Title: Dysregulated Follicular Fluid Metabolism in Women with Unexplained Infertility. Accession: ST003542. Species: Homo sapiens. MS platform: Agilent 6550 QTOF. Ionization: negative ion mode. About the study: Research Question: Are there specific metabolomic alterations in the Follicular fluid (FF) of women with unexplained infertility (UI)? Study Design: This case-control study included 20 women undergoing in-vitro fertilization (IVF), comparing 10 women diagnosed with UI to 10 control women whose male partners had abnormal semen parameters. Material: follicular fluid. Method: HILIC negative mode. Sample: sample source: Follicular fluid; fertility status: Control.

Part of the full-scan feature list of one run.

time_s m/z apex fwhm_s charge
50 895.3391 8.8e3 16 1
50 963.3265 8.8e3 16 -
50 861.3456 8.4e3 16 2
50 808.8295 7.4e3 20 -
50 827.3515 6.9e3 16 2
50 793.3585 6.8e3 16 2
50 876.8192 6.3e3 16 -
50 154.0605 5.9e3 24 -
50 759.3653 5.8e3 16 -
50 145.0970 5.5e3 20 -
50 131.0813 5.0e3 16 -
50 766.8509 4.8e3 16 -
50 993.8083 4.5e3 16 -
50 959.8163 4.1e3 16 -
50 925.8235 4.0e3 16 -
50 891.8302 3.7e3 16 -
50 997.1601 3.6e3 16 -
50 857.8347 3.2e3 16 -
50 937.3198 3.1e3 16 -
50 213.0830 2.8e3 20 -
50 375.1360 2.6e3 16 -
50 228.9636 2.1e3 20 -
50 602.9095 2.1e3 16 -
50 835.8404 1.7e3 16 -
50 960.3230 1.6e3 16 -
56 316.9475 3.9e5 20 1
56 248.9599 3.5e5 20 1
56 384.9350 2.8e5 20 1
56 112.9850 2.7e5 20 1
56 452.9224 2.5e5 20 1
56 180.9720 7.9e4 20 1
56 536.8818 1.3e4 20 -
56 468.8950 1.0e4 20 -
56 936.8181 9.3e3 16 -
56 740.8428 9.1e3 20 1
56 400.9079 6.7e3 20 -
56 800.8438 6.5e3 16 -
56 944.8063 6.0e3 16 -
56 332.9208 4.5e3 20 -
56 971.3125 3.4e3 16 -
56 622.8884 3.4e3 16 -
56 698.8641 3.0e3 16 -
56 606.8693 1.8e3 16 -
56 842.8288 1.2e3 16 -
58 780.9904 6.7e4 10 -
58 848.9771 3.6e4 14 -
58 581.0313 1.4e3 29 -
61 305.0785 6.3e5 14 1
61 441.0533 1.8e5 14 1
61 373.0654 1.5e5 14 1
61 509.0406 1.4e5 14 1
61 577.0279 1.0e5 10 1
61 645.0150 9.4e4 10 1
61 713.0027 8.2e4 10 1
61 701.1329 5.4e4 11 1
61 769.1201 4.2e4 11 1
61 321.0484 3.1e3 23 -
61 634.9875 3.1e3 25 -
61 702.9749 2.9e3 18 -
61 770.9611 2.5e3 26 -
61 717.1059 2.3e3 15 -
61 571.0094 1.3e3 31 -
65 237.0910 5.6e6 15 1
65 497.1717 6.5e5 15 1
65 565.1581 7.4e4 15 1
65 633.1459 6.1e4 15 1
65 757.2511 6.0e4 15 -
65 825.2386 4.1e4 15 1
65 130.0861 2.4e4 15 -
65 893.2258 2.3e4 15 -
65 378.1300 1.8e4 12 -
65 473.1287 1.5e4 12 -
65 406.1439 1.2e4 12 -
65 541.1157 1.1e4 17 -
65 364.1142 9.9e3 12 -
65 116.0706 9.8e3 20 -
65 198.0732 7.4e3 15 -
65 391.1259 6.2e3 17 -
65 623.1135 4.3e3 17 -
65 691.1026 2.6e3 20 -
65 827.0767 1.6e3 23 -
69 145.0611 1.6e5 17 -
69 417.1537 6.7e4 17 -
69 213.0480 2.7e4 17 -
69 164.0707 2.6e4 17 -
69 127.0501 2.0e4 17 -
69 179.0548 1.8e4 17 -
69 180.0656 1.6e4 16 1
69 118.0496 1.4e4 17 -
69 384.0862 1.2e4 16 -
69 113.0241 1.0e4 13 -
69 475.1813 9.1e3 17 -
69 128.0345 8.8e3 17 -
69 104.0342 6.9e3 17 -
69 131.0443 6.0e3 20 -
69 119.0341 5.2e3 17 -
69 250.0915 5.1e3 13 -
69 298.1134 4.8e3 13 -
69 148.0429 4.7e3 17 -
69 555.1278 4.3e3 20 -
